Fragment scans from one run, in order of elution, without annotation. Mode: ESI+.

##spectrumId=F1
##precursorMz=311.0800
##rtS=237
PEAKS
92.0223   65;
94.0674   138;
103.0531   297;
109.1028   119;
141.0556   94;
155.0855   59;
161.1002   155;
171.0580   63;
175.0052   75;
182.9469   251;
183.0604   282;
192.8755   117;
198.9290   215;
209.8786   999;
210.8817   305;
210.8971   62;
211.8818   401;
224.9922   173;
226.9327   59;
227.8871   240;
228.0545   65;
251.9081   90

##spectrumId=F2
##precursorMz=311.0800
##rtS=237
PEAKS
65.0421   65;
95.0884   65;
99.0514   114;
107.0902   92;
119.0894   73;
135.0459   61;
138.9464   63;
160.0636   173;
167.0636   334;
198.9227   65;
209.8768   999;
210.8790   595;
211.8875   88;
222.1239   102;
227.8903   359;
228.8937   88;
229.8906   285;
250.9074   196;
250.9681   77;
263.9160   65;
266.7410   88;
266.9091   77

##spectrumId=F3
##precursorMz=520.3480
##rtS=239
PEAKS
86.1007   254;
91.0574   45;
95.0890   70;
98.9893   48;
104.1102   779;
106.9896   79;
109.1048   49;
120.0842   46;
125.0053   225;
166.0655   90;
167.0615   46;
184.0772   999;
185.0823   98;
251.0892   41;
270.0948   37;
270.7438   33;
310.1327   107;
407.7766   54;
411.9097   54;
502.3300   36

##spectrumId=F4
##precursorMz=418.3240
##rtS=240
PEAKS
117.0734   58;
132.0205   120;
168.1102   60;
205.0358   48;
226.2488   55;
256.1644   50;
258.9116   75;
266.2950   60;
280.3024   118;
283.3331   63;
290.2913   186;
292.3090   921;
293.2880   211;
298.3188   207;
310.3144   999;
311.3196   196;
318.8706   55;
318.8844   48;
342.2514   55;
344.8241   166;
345.0938   60;
359.8953   81

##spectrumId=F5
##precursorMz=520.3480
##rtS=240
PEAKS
81.0721   36;
85.0342   35;
86.0999   246;
91.0553   37;
95.0872   35;
98.9826   37;
101.0614   45;
104.1103   874;
105.1146   45;
120.0847   34;
125.0029   281;
166.0678   87;
184.0772   999;
185.0770   57;
337.2751   37;
403.1829   36;
407.7926   52;
502.3266   83

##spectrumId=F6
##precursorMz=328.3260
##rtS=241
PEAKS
70.9465   65;
93.0344   153;
97.9716   240;
98.9775   115;
100.9614   88;
100.9753   117;
109.9877   72;
113.9633   157;
126.9734   81;
132.0387   81;
152.0730   108;
168.0293   67;
171.1264   76;
180.9230   514;
186.2162   115;
198.9347   999;
199.9340   119;
209.8742   702;
210.8789   166;
216.9494   227;
227.8839   406;
292.3123   74

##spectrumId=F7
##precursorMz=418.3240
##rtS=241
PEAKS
81.0734   287;
82.0721   232;
82.8823   138;
86.0634   110;
91.0592   285;
95.0874   425;
96.0792   260;
107.0908   346;
109.1003   107;
133.1051   125;
165.0919   164;
210.9526   110;
252.2797   165;
280.3051   490;
282.3188   173;
292.3032   999;
292.7249   144;
293.3024   111;
298.3122   516;
310.3168   968;
311.3177   403;
318.8681   165

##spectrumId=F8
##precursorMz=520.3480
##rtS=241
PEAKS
81.0716   33;
86.0999   376;
104.1103   669;
120.0846   34;
125.0028   280;
166.0678   43;
184.0783   999;
185.0791   95;
224.9929   33;
234.1176   91;
502.3613   34

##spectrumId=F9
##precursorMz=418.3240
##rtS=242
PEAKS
110.1038   45;
115.0393   36;
143.0695   40;
152.1426   32;
222.1170   51;
266.2821   37;
280.3068   170;
282.3166   98;
290.2788   89;
292.3064   791;
293.2792   50;
293.3065   156;
298.3152   238;
299.3214   111;
310.3151   999;
311.3196   192;
328.3267   118

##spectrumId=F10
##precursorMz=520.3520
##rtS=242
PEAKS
86.1001   203;
98.9877   31;
104.1106   504;
105.1122   35;
125.0029   271;
166.0638   52;
184.0781   999;
185.0806   54;
280.9955   36

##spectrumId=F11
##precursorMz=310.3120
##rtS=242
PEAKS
91.0547   34;
100.0783   42;
111.0126   31;
134.0551   34;
138.9592   37;
192.8769   59;
198.9311   55;
209.8795   999;
210.8849   278;
227.8907   125;
228.8970   40;
230.8875   37;
241.9468   68;
245.9048   36;
250.9052   169

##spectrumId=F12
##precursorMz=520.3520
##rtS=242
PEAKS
86.0987   492;
88.1057   32;
93.0764   32;
95.0875   53;
104.1106   667;
105.0701   39;
105.1086   67;
109.0269   47;
116.0666   32;
125.0023   339;
166.0697   68;
179.9201   38;
184.0780   999;
185.0842   33;
330.8489   53

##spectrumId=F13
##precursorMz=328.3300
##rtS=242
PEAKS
90.9489   57;
98.9535   57;
98.9900   102;
107.0915   111;
113.9685   83;
119.0861   81;
135.1310   57;
163.0190   57;
163.1314   65;
166.0682   61;
180.9294   163;
198.9329   999;
199.9330   96;
200.9430   83;
209.1123   61;
209.8797   340;
210.8897   90;
216.9490   161;
226.9270   65;
227.8897   386;
229.9589   72;
298.0321   85

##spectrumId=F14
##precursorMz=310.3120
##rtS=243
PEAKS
115.0630   33;
132.9024   39;
191.8715   30;
192.8787   72;
209.8790   999;
210.8829   288;
227.8868   539;
228.9933   40;
229.8849   52;
250.9133   56;
251.9136   32;
268.9258   36

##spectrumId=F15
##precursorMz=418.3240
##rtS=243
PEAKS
109.1047   110;
121.1032   79;
133.0515   125;
135.1252   79;
149.0284   67;
171.1059   62;
189.0877   88;
240.2639   58;
263.1489   56;
268.1328   59;
280.3029   266;
282.3201   450;
282.8802   58;
286.1585   67;
292.3020   656;
298.3159   696;
299.3105   58;
310.3146   999;
311.3201   150;
318.8733   105;
323.1073   96;
328.3301   196

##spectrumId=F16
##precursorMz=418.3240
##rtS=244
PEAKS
60.0438   149;
71.0506   81;
79.0581   85;
81.0729   212;
91.0548   127;
95.0893   106;
96.0860   94;
111.1204   111;
121.1075   170;
150.1427   67;
211.1004   80;
253.1306   103;
280.3029   133;
282.2931   133;
292.3012   447;
298.3171   293;
299.3163   147;
310.3137   999;
311.3203   240;
318.8730   88;
328.9679   85;
329.3479   173

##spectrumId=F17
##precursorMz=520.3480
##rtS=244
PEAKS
86.0978   469;
101.0604   38;
104.1097   451;
121.0461   31;
125.0013   213;
125.0265   39;
134.1117   36;
147.0672   89;
169.0861   43;
175.9900   86;
184.0770   999;
223.0787   30;
232.0710   34;
262.1450   42;
292.3055   47;
309.0564   40;
320.9417   31;
442.2594   60;
477.2453   30

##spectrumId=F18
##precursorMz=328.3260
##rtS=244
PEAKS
83.0822   60;
84.0490   65;
91.0569   96;
97.9712   110;
103.0532   56;
109.0302   62;
114.9059   144;
115.0814   60;
134.0789   75;
149.9112   139;
172.8699   127;
180.9206   238;
181.9275   67;
198.9362   999;
198.9933   189;
199.9325   58;
209.8789   470;
211.8773   71;
216.9464   298;
217.9530   92;
227.8910   301;
234.1387   58

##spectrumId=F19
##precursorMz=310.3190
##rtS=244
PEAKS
161.0990   38;
192.8735   69;
209.8793   999;
210.8787   235;
211.8767   77;
227.8855   212;
228.8909   41;
245.9023   96;
268.2148   94

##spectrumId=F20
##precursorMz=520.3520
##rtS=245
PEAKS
77.0405   90;
86.0990   182;
87.1009   60;
104.1104   349;
125.0056   213;
162.0761   31;
184.0779   999;
185.0801   89;
287.0648   34;
361.1197   95;
369.1588   44;
390.7969   35;
407.7968   42;
410.1928   42;
426.8010   42

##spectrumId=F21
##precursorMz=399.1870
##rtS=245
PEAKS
73.0618   46;
80.0588   52;
81.0735   49;
93.0686   35;
94.0283   37;
95.0919   84;
100.1152   38;
105.0712   71;
109.0302   37;
115.0823   35;
118.0531   42;
132.0684   39;
158.8731   47;
168.0390   37;
170.9544   50;
173.9022   40;
290.6963   39;
296.3020   999;
297.3051   314;
298.3082   39;
318.8740   106;
321.8698   96

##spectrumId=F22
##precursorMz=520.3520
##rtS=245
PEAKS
85.0662   50;
86.0991   305;
91.0560   190;
104.1098   717;
105.1083   124;
105.1191   73;
121.0341   51;
125.0037   280;
140.0695   53;
166.0654   139;
184.0779   999;
185.0826   169;
200.0665   57;
221.0357   50;
223.9155   53;
245.1010   51;
273.9945   54;
276.8036   50;
387.1815   121;
408.7975   139;
427.7919   159;
429.2366   53

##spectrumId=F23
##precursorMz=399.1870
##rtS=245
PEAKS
71.0891   40;
81.0741   157;
85.1077   50;
91.0578   51;
94.0333   40;
101.0610   44;
111.1191   46;
123.0458   30;
142.9913   44;
147.1174   30;
168.0263   82;
189.1247   31;
202.1550   30;
225.9359   46;
248.8976   36;
252.0549   40;
273.8185   32;
280.0971   52;
296.2995   999;
297.3090   270;
318.8699   91

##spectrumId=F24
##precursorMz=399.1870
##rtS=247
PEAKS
62.9818   44;
79.0541   52;
113.0661   49;
126.9827   52;
132.1073   45;
132.9692   55;
154.0651   343;
161.1052   61;
170.9614   99;
189.0448   45;
206.0952   45;
209.8755   77;
227.0925   49;
229.1255   44;
274.0313   49;
287.8572   52;
294.0626   44;
296.3010   999;
318.8708   261;
335.8514   52;
338.8570   52;
338.8951   47

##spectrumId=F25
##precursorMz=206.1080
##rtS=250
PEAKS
78.9881   202;
79.0569   53;
100.9614   55;
102.0381   51;
102.0472   67;
103.0528   55;
103.0636   51;
104.9580   168;
104.9746   77;
118.0809   93;
120.0531   57;
120.0911   67;
120.9548   999;
122.9427   125;
122.9563   93;
131.0427   53;
138.9681   168;
146.0645   135;
148.0390   65;
151.0547   65;
156.9766   83;
173.0775   53

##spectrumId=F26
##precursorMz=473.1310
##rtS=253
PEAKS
73.0700   133;
101.0609   270;
115.0563   77;
119.0853   95;
145.0545   693;
151.0391   999;
153.0693   126;
169.0475   124;
185.0475   287;
188.1056   221;
193.1045   82;
211.1144   61;
213.0342   129;
257.0276   126;
257.1049   155;
285.0963   87;
296.0941   75;
300.8011   114;
351.1559   68;
378.8252   63;
396.8258   63;
401.1421   97

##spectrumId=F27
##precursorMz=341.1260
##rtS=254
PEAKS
60.9885   58;
81.0397   53;
95.0902   117;
102.0163   999;
102.0423   76;
102.0608   51;
117.0187   117;
117.0537   60;
145.0292   51;
152.0445   117;
159.9795   99;
174.0024   55;
186.0711   82;
194.9099   51;
222.9561   64;
230.9711   62;
234.1154   64;
238.0566   99;
238.9104   64;
240.2277   95;
261.0903   113;
299.1823   51

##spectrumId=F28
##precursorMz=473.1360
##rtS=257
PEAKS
73.0674   59;
126.0913   90;
139.0820   57;
145.0528   593;
146.0582   95;
151.0392   999;
169.0523   101;
190.0850   100;
190.8718   82;
201.1231   80;
213.0428   224;
238.0850   78;
240.1225   61;
262.9957   86;
271.1860   84;
285.0955   256;
286.0970   67;
287.8562   57;
315.1389   65;
317.1406   318;
329.0898   119;
408.2129   67

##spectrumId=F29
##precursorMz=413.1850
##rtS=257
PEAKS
71.0184   224;
73.0689   119;
77.0434   93;
99.0113   999;
105.0692   265;
107.0553   75;
114.9833   75;
117.0245   176;
119.0905   101;
145.0534   218;
154.0661   86;
155.0728   905;
171.0729   208;
190.0854   171;
212.2398   350;
227.1323   579;
228.1345   228;
230.2484   122;
243.0839   91;
245.1340   91;
264.7802   96;
331.8683   78

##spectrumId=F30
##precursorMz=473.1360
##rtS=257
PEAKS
73.0691   364;
91.0594   95;
99.9661   54;
101.0616   895;
102.0675   190;
111.0472   57;
123.0458   81;
139.0390   90;
145.0501   999;
151.0427   784;
165.0870   59;
167.0350   123;
176.8994   78;
185.0487   251;
193.0473   62;
199.1392   126;
213.0421   305;
224.9311   118;
233.1239   55;
269.8378   87;
285.1037   182;
375.8239   71

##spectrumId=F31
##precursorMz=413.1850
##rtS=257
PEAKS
73.0723   118;
89.0262   467;
99.0103   741;
99.1004   107;
99.9528   85;
102.1044   101;
107.0520   80;
135.0374   74;
145.0543   120;
149.0584   74;
155.0746   999;
156.0745   87;
171.0703   196;
180.0904   89;
219.1756   95;
227.1336   803;
227.1867   93;
227.2041   89;
228.1347   87;
245.9028   105;
247.1288   72;
282.8212   114

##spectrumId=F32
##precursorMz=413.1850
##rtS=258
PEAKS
71.0127   63;
89.0263   308;
99.0116   999;
101.0646   178;
109.0279   59;
112.0807   73;
117.0215   371;
119.0950   188;
133.0152   201;
153.0604   61;
155.0726   318;
189.0808   227;
217.8872   122;
219.0896   79;
227.1292   239;
227.2076   71;
240.1223   142;
245.9006   67;
249.1262   109;
266.9213   91;
282.8235   113;
321.8441   61

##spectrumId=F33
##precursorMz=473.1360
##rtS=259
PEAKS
55.0570   96;
73.0678   617;
84.0515   171;
101.0638   782;
142.0913   112;
145.0537   791;
146.0522   84;
151.0392   999;
152.0480   87;
182.0829   283;
186.0510   152;
213.0401   251;
214.0476   119;
217.1158   86;
225.1883   96;
245.1118   84;
257.0932   93;
272.0388   164;
285.0974   87;
313.0941   91;
351.1319   147;
396.8508   94

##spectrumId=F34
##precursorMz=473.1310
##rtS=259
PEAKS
145.0498   999;
151.0391   483;
167.0334   132;
169.0515   118;
185.0458   167;
213.0390   303;
217.9372   45;
257.0255   56;
257.0377   36;
257.1013   84;
257.2721   47;
258.0355   104;
263.0442   59;
281.8264   44;
285.0308   139;
285.0968   67;
289.1118   41;
290.0472   36;
330.0852   42;
331.8052   92;
345.7844   51;
375.8169   53

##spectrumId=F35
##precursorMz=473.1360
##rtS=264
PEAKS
73.0677   371;
89.0815   66;
99.0506   47;
101.0595   558;
123.0468   131;
127.0420   70;
139.0407   67;
145.0544   822;
151.0401   999;
152.0439   130;
167.0348   169;
169.0552   69;
185.0444   181;
191.0340   50;
192.0642   49;
213.0457   69;
217.1132   69;
255.0813   57;
257.1115   72;
267.1328   80;
285.1140   103;
351.1254   55

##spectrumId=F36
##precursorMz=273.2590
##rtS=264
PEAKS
81.0752   54;
85.1044   105;
94.0715   112;
96.9641   54;
106.9914   74;
116.0522   64;
117.0696   114;
117.9638   126;
118.0666   52;
130.9129   95;
131.0919   260;
132.0958   54;
132.9068   120;
132.9179   52;
150.9235   135;
165.9281   58;
212.2430   240;
212.9246   118;
230.2545   999;
231.2464   54;
231.2619   85;
256.2478   99

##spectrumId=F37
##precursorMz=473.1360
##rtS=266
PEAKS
73.0684   350;
101.0386   101;
101.0629   999;
113.0749   77;
139.0294   207;
145.0538   958;
151.0391   683;
152.0402   51;
167.0341   316;
183.0550   203;
185.0479   223;
199.0416   51;
213.0428   129;
214.0513   77;
222.9889   86;
251.0510   54;
257.0236   57;
258.0412   91;
270.2864   57;
285.0887   229;
311.3010   52;
329.1041   57

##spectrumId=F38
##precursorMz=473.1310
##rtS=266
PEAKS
132.0278   64;
145.0532   999;
151.0372   818;
167.0384   135;
185.0479   373;
190.0978   58;
195.0903   92;
209.0642   87;
213.0419   233;
214.0444   100;
219.1160   96;
241.1060   81;
242.0421   77;
257.0324   104;
278.0343   187;
285.0936   115;
300.1862   92;
302.1768   79;
328.1712   75;
357.0846   92;
369.1499   60;
378.3747   75

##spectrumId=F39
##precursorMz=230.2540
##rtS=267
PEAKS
65.0406   51;
70.9598   39;
77.0429   318;
78.0466   130;
95.0455   48;
95.0498   81;
95.0561   87;
95.0620   41;
105.0212   41;
105.0335   132;
108.0232   257;
117.0564   41;
130.8958   75;
132.9037   86;
139.0606   41;
145.0878   42;
150.9131   42;
151.0430   999;
152.0462   139;
153.0437   90;
191.0946   41;
215.0807   54

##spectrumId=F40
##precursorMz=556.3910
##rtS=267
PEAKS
72.9047   141;
80.0603   70;
101.0275   645;
107.0908   70;
116.0575   203;
150.0399   98;
172.1214   175;
185.0597   75;
189.0805   115;
194.1911   147;
257.2627   66;
311.3048   143;
315.9338   209;
317.9276   94;
326.9597   68;
355.0774   64;
376.7338   452;
376.9834   75;
410.2787   70;
444.2693   109;
454.3197   96;
556.3923   999

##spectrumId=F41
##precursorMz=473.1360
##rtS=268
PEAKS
73.0664   171;
91.0563   72;
101.0624   546;
106.0718   52;
113.0604   120;
120.0928   46;
124.0345   75;
141.0514   68;
145.0540   796;
151.0406   999;
154.0574   48;
167.0165   112;
167.0343   95;
173.8690   51;
185.0513   181;
213.0422   506;
214.0437   79;
242.0141   116;
257.0382   178;
258.0110   59;
285.0904   83;
285.1128   80

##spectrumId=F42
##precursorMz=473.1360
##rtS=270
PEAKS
123.0402   211;
145.0557   743;
146.0526   147;
151.0405   999;
167.0345   277;
176.1270   83;
182.1448   78;
185.0418   246;
212.0674   99;
213.0418   462;
234.0692   90;
257.0207   211;
257.0330   71;
259.0295   116;
275.1475   149;
286.1063   71;
297.1311   107;
347.8343   104;
377.8577   85;
382.2651   159;
453.1573   80;
456.0031   80

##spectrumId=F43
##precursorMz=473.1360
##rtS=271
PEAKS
73.0672   272;
83.0503   53;
91.0592   96;
95.0531   96;
101.0640   500;
112.9869   125;
123.0463   83;
145.0531   667;
146.0622   54;
151.0398   999;
152.0389   143;
173.0545   241;
185.0360   141;
185.0486   140;
188.0864   76;
196.1143   74;
213.0415   350;
214.0400   65;
214.0901   76;
271.8774   71;
285.1051   118;
302.8154   76

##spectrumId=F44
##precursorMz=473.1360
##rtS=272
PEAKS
73.0666   229;
101.0611   545;
109.0285   51;
112.9837   70;
139.0338   66;
145.0529   999;
149.1327   52;
151.0285   125;
151.0432   632;
167.0343   177;
185.0467   120;
195.0576   74;
213.0362   82;
213.0479   51;
227.8954   70;
241.0360   153;
257.0305   160;
257.1068   112;
272.8953   70;
285.1039   110;
329.0970   57;
390.8503   103

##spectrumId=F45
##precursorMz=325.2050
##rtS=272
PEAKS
76.9377   67;
95.0867   61;
98.9749   93;
100.9609   230;
101.0659   149;
115.0804   143;
125.9735   135;
126.9720   97;
127.0419   67;
132.9048   75;
138.9685   153;
143.0917   95;
192.8835   87;
198.9418   143;
207.8810   117;
209.8811   999;
227.8782   67;
227.8850   227;
227.8948   118;
227.9068   85;
242.1947   63;
245.8952   210

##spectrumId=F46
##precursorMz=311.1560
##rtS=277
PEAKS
135.0780   63;
137.0600   80;
152.9759   101;
154.1149   85;
154.9426   87;
156.0549   74;
166.0755   58;
180.0912   92;
191.8777   65;
192.8603   69;
195.8659   58;
198.9343   159;
208.8813   65;
209.8728   729;
210.8808   999;
210.9364   118;
212.8840   114;
227.8957   373;
228.8941   241;
229.8910   123;
246.9089   150;
252.9016   134

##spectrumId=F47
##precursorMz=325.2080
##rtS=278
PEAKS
73.0716   93;
77.0415   55;
100.9813   55;
101.0590   59;
102.8790   65;
109.1078   79;
115.0809   118;
132.8980   118;
136.0812   53;
139.9604   51;
140.0030   158;
141.9887   67;
141.9975   55;
209.8801   999;
216.9411   136;
227.8879   614;
230.2470   85;
243.0991   65;
245.8996   158;
298.2804   57;
300.7408   55;
325.2089   75

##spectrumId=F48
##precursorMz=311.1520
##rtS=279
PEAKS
91.0577   81;
94.0322   76;
105.0356   60;
111.0475   148;
113.0530   58;
120.0847   67;
126.0660   78;
129.0576   55;
151.9888   55;
164.9292   108;
183.1229   104;
198.9330   196;
209.8786   999;
210.0065   69;
210.8848   383;
211.8825   58;
228.8888   272;
229.8832   201;
245.8957   67;
268.2235   194;
272.1455   159;
276.9045   81

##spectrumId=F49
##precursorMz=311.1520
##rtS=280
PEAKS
102.0536   62;
106.0693   45;
118.0798   45;
135.0412   45;
137.0603   58;
146.0762   47;
165.1372   49;
192.8686   137;
198.9343   49;
209.8757   999;
209.9539   53;
210.2353   47;
210.8838   930;
210.9325   49;
211.8819   146;
212.8753   98;
227.8829   225;
227.9055   182;
228.8908   619;
229.8902   51;
257.0831   51;
263.0068   47

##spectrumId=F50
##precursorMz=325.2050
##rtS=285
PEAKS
73.0685   89;
96.0832   49;
96.1194   86;
98.9628   77;
98.9807   84;
113.9785   58;
115.0798   136;
134.8994   51;
145.0443   273;
148.0855   73;
173.0898   63;
207.8868   86;
209.8782   999;
211.9103   49;
227.8900   217;
228.1015   54;
228.1474   108;
228.8871   51;
238.8966   89;
245.9063   56;
246.8965   49;
325.2080   131

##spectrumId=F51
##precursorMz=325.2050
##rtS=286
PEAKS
79.0579   50;
109.0300   81;
115.0729   52;
121.0677   45;
126.9687   48;
133.0931   52;
139.9913   45;
150.9281   133;
172.1275   57;
178.9145   50;
192.8853   131;
198.9353   200;
209.8769   999;
215.1020   47;
216.9516   48;
226.9264   47;
227.8714   169;
227.8936   225;
245.8973   99;
253.1437   86;
268.9164   105;
325.2042   240

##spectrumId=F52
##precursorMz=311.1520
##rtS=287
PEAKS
117.0722   126;
143.1087   177;
147.0899   135;
157.0674   126;
169.0553   126;
180.9184   133;
192.8830   111;
193.8728   111;
209.8531   167;
209.8789   470;
210.8820   999;
211.8734   360;
213.1275   116;
227.1772   111;
227.8782   206;
228.8907   157;
229.8790   191;
229.9022   106;
230.9011   87;
237.0436   131;
264.9663   114;
268.0488   90

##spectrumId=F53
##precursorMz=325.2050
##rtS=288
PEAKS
69.0684   47;
95.0918   85;
98.9721   77;
102.0715   81;
105.0744   65;
109.0998   61;
115.0787   225;
116.8717   41;
123.0824   57;
135.1031   38;
141.0866   67;
153.0722   50;
182.9398   44;
205.8742   40;
207.8874   112;
209.8806   999;
215.1524   44;
227.8885   384;
240.9807   40;
245.8998   71;
251.9769   60;
325.2082   613

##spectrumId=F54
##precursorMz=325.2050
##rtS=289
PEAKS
55.0538   126;
77.0399   124;
85.1033   100;
115.0762   149;
115.0851   179;
131.0907   61;
140.9962   63;
146.0699   82;
176.8849   67;
179.0872   61;
198.9355   112;
209.8784   999;
209.9190   112;
210.8870   63;
226.9284   143;
226.9411   153;
227.8873   274;
228.8997   151;
245.0990   63;
253.1543   267;
269.9867   110;
325.2030   933

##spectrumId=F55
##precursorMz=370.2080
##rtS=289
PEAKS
91.0584   451;
105.0753   317;
127.0607   148;
128.0664   394;
129.0769   206;
130.0685   202;
132.0841   447;
141.0772   220;
143.0940   204;
154.0775   216;
155.0897   342;
167.0778   144;
170.1127   168;
180.0878   360;
183.1201   537;
193.1091   374;
195.1049   215;
210.1317   598;
228.1414   999;
229.1439   194;
256.1364   198;
269.8434   247

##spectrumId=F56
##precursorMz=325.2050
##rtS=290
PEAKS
73.0692   77;
78.9850   55;
91.0576   32;
101.0629   66;
105.0702   70;
115.0757   201;
142.0865   53;
159.0640   36;
167.9904   30;
168.0846   33;
207.8891   85;
209.8778   999;
210.1360   40;
210.8789   47;
211.9334   33;
217.9417   48;
226.9502   35;
227.8885   450;
228.1399   31;
245.9062   74;
253.1793   31;
281.0646   48

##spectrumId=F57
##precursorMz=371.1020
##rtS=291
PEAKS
73.0666   348;
91.0577   651;
116.0530   266;
118.0676   124;
129.0730   527;
130.9710   124;
132.0828   605;
141.0721   720;
155.0974   140;
170.1034   246;
178.0786   301;
181.1050   118;
183.1241   481;
194.1010   116;
195.1114   330;
198.9301   142;
210.1341   999;
228.1444   433;
256.1330   167;
270.8456   250;
288.8551   124;
289.8589   185

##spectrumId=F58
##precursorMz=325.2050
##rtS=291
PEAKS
98.9680   91;
115.0767   116;
127.0576   45;
129.0759   92;
138.9682   77;
148.0909   67;
164.9915   42;
181.1197   37;
185.8380   117;
187.2277   154;
198.9308   67;
209.8778   999;
210.8849   119;
215.1319   49;
215.1803   71;
218.0991   52;
227.0714   62;
227.8904   601;
228.8945   46;
245.8980   46;
253.1481   73;
325.2041   306

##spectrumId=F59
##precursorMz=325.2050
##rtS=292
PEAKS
55.0529   43;
73.0688   76;
78.9915   79;
101.0624   133;
109.0318   43;
109.1054   47;
115.0813   106;
131.0320   41;
167.9968   58;
185.1471   49;
199.9202   42;
200.9288   57;
207.8796   43;
209.8787   999;
210.8813   195;
211.1350   218;
216.9435   130;
226.8664   83;
227.8871   310;
229.1278   42;
253.1415   52;
325.2062   425

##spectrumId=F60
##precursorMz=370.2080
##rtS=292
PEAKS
91.0583   571;
105.0735   392;
115.0562   163;
128.0584   135;
132.0844   742;
133.0867   157;
141.0608   137;
141.0746   356;
154.0807   213;
155.0901   187;
168.0904   538;
178.0788   268;
180.0907   199;
182.1067   288;
183.1214   448;
193.1058   211;
195.1088   295;
210.1330   999;
211.1347   137;
228.1452   804;
256.1425   203;
287.8554   221

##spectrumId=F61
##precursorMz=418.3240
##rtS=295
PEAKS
114.0219   125;
132.0331   98;
135.1142   31;
199.1233   39;
280.3011   47;
282.3170   93;
290.2943   97;
292.3044   999;
293.3082   221;
294.3122   39;
298.3091   34;
308.2967   36;
310.3150   327;
311.3219   64

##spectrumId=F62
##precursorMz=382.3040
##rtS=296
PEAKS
73.0659   109;
74.0751   38;
79.0607   39;
90.0652   52;
91.0568   68;
93.0746   81;
95.0837   41;
101.0656   103;
105.0715   67;
105.0835   48;
107.0895   99;
109.0704   45;
115.0221   42;
115.0797   999;
117.0805   90;
129.0697   72;
165.8740   55;
178.9642   51;
201.1258   48;
229.0785   48;
281.8379   42;
289.8528   68

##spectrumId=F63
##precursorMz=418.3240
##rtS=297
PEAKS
55.0576   129;
60.0409   193;
79.0572   351;
80.0552   117;
81.0714   407;
82.0673   332;
83.0907   123;
85.1059   205;
86.0655   255;
91.0560   181;
93.0721   400;
95.0891   470;
107.0896   253;
109.1059   306;
114.0211   879;
121.1065   125;
132.0342   793;
240.2748   117;
276.9101   129;
292.3059   999;
293.3081   187;
310.3120   413

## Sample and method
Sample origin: Bacillus velezensis and Rhizoctonia solani
MS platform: Xevo G2 Q-Tof
Preparation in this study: Extracts from agar cultures analysed by LC-MS on a Xevo G2 Q-Tof, centroid data; three injections per sample.
Run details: treatment: co-culture with R. solani; setting: co-culture zone, pathogen side
Project: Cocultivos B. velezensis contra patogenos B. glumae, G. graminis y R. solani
